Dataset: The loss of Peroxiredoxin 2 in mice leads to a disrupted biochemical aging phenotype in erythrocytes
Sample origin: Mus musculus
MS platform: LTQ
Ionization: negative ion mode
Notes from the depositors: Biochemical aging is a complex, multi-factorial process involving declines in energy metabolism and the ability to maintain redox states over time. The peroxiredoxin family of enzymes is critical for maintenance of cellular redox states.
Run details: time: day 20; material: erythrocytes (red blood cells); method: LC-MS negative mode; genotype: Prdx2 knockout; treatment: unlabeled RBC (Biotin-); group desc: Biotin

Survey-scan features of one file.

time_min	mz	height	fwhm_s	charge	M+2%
0.54	364.9	1.8e4	2	-	-
0.55	530.8	4.4e4	2	1	5
0.56	265.0	4.4e5	3	1	2
0.56	132.1	9.1e4	3	-	-
0.56	339.0	3.0e4	3	-	-
0.57	191.0	3.5e4	3	1	-
0.57	450.8	2.1e4	2	-	-
0.57	167.0	1.7e4	3	-	-
0.57	275.1	1.6e4	3	-	-
0.58	185.0	1.2e5	3	1	-
0.58	173.1	1.4e4	3	-	-
0.59	362.8	3.0e4	2	-	-
0.59	282.9	2.4e4	3	1	13
0.59	354.1	2.3e4	3	-	-
0.60	259.0	2.0e5	3	1	3
0.61	356.9	9.3e4	3	1	-
0.61	454.7	9.0e4	2	1	6
0.61	552.5	4.9e4	2	1	5
0.61	289.0	4.3e4	3	1	-
0.61	171.1	3.2e4	4	-	-
0.61	117.1	3.1e4	3	1	-
0.61	650.5	2.3e4	2	1	-
0.61	130.1	2.0e4	3	-	-
0.61	387.0	1.9e4	3	1	-
0.61	103.2	1.4e4	3	-	-
0.61	195.0	3.3e5	3	-	-
0.61	292.8	1.5e5	3	-	-
0.61	390.6	1.1e5	2	-	-
0.61	143.0	7.4e4	5	-	-
0.61	488.5	6.5e4	3	-	-
0.61	586.5	2.4e4	3	1	-
0.61	484.7	1.6e4	3	-	-
0.62	506.0	3.1e4	2	1	-
0.62	603.6	1.8e4	2	1	-
0.64	132.2	6.8e4	3	-	-
0.64	146.1	6.7e4	3	-	-
0.64	708.7	5.8e4	3	1	-
0.64	207.0	3.1e4	3	-	-
0.64	230.0	3.0e4	3	-	-
0.64	244.0	2.9e4	3	1	-
